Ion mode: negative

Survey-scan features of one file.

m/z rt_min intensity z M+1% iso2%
293.180 17.07 3.6e1 - - -
115.919 17.09 3.3e2 - - -
925.225 17.11 3.4e1 - - -
101.933 17.18 2.6e1 - - -
201.861 17.24 3.1e1 - - -
178.843 17.26 2.6e1 - - -
485.286 17.36 3.7e1 - - -
293.181 17.41 6.3e1 - - -
713.178 17.50 3.0e1 - - -
925.243 17.55 3.4e1 - - -
293.178 17.60 7.1e1 - - -
485.284 17.63 3.9e1 - - -
169.878 17.65 3.1e1 - - -
248.960 17.72 7.0e1 - - -
384.934 17.72 4.7e1 - - -
452.921 17.72 3.8e1 - - -
520.910 17.72 3.6e1 - - -
112.986 17.75 1.5e2 - - -
737.584 17.80 3.8e1 - - -
304.783 17.82 3.7e1 - - -
387.791 17.84 2.6e1 - - -
164.894 17.86 5.6e1 - - -
103.920 17.89 5.8e1 - - -
537.706 17.92 4.6e1 - - -
613.639 17.92 3.8e1 - - -
307.855 17.94 9.5e1 - - -
541.708 17.94 6.8e1 - - -
802.543 17.94 2.6e1 - - -
352.854 17.96 1.4e2 - - -
146.938 17.96 1.1e2 - - -
102.950 17.96 9.4e1 - - -
190.930 17.96 8.3e1 - - -
336.860 17.96 4.9e1 - - -
453.783 17.96 4.5e1 - - -
498.722 17.96 3.5e1 - - -
726.565 17.96 3.3e1 - - -
654.644 17.96 3.1e1 - - -
190.928 17.97 8.1e1 - - -
217.859 17.97 7.4e1 - - -
642.628 17.97 4.6e1 - - -
173.871 17.97 3.7e1 - - -
469.784 17.99 4.2e1 - - -
759.567 18.01 3.4e1 - - -
525.681 18.03 3.5e1 - - -
249.814 18.03 3.1e1 - - -
569.668 18.03 2.8e1 - - -
146.898 18.04 4.6e1 - - -
334.772 18.04 3.5e1 - - -
190.884 18.04 3.0e1 - - -
156.895 18.06 7.2e1 - - -
158.896 18.06 6.5e1 - - -
607.600 18.06 2.8e1 - - -
567.648 18.06 2.8e1 - - -
333.760 18.06 2.7e1 - - -
298.783 18.06 2.6e1 - - -
164.894 18.08 7.3e1 - - -
144.896 18.08 4.0e1 - - -
304.786 18.11 6.8e1 - - -
308.788 18.11 4.5e1 - - -
360.717 18.11 4.1e1 - - -
217.824 18.11 3.3e1 - - -
362.717 18.11 3.0e1 - - -
333.767 18.11 2.7e1 - - -
302.786 18.13 5.5e1 - - -
310.783 18.13 3.2e1 - - -
300.790 18.13 3.2e1 - - -
358.723 18.13 2.7e1 - - -
568.639 18.13 2.6e1 - - -
161.893 18.14 6.6e1 - - -
305.785 18.14 5.9e1 - - -
307.786 18.14 5.0e1 - - -
420.751 18.14 3.1e1 - - -
160.893 18.16 9.4e1 - - -
306.786 18.16 5.8e1 - - -
158.892 18.16 5.1e1 - - -
250.945 18.23 2.8e1 - - -
358.716 18.23 2.6e1 - - -
140.899 18.25 3.0e1 - - -
143.900 18.26 3.1e1 - - -
299.786 18.28 2.6e1 - - -
305.784 18.35 3.9e1 - - -
301.789 18.35 3.1e1 - - -
250.940 18.45 4.4e1 - - -
246.938 18.60 3.6e1 - - -
146.902 18.65 3.3e1 - - -
306.786 18.81 3.8e1 - - -
307.792 18.81 2.7e1 - - -
250.941 18.82 5.4e1 - - -
304.785 18.86 3.8e1 - - -
306.788 18.91 3.0e1 - - -
161.895 18.93 3.5e1 - - -
306.782 18.93 3.1e1 - - -
161.891 18.96 4.0e1 - - -
302.789 18.99 2.9e1 - - -
246.937 19.08 3.0e1 - - -
164.893 19.10 4.6e1 - - -
248.942 19.13 4.6e1 - - -
304.791 19.27 2.7e1 - - -
246.935 19.27 2.6e1 - - -
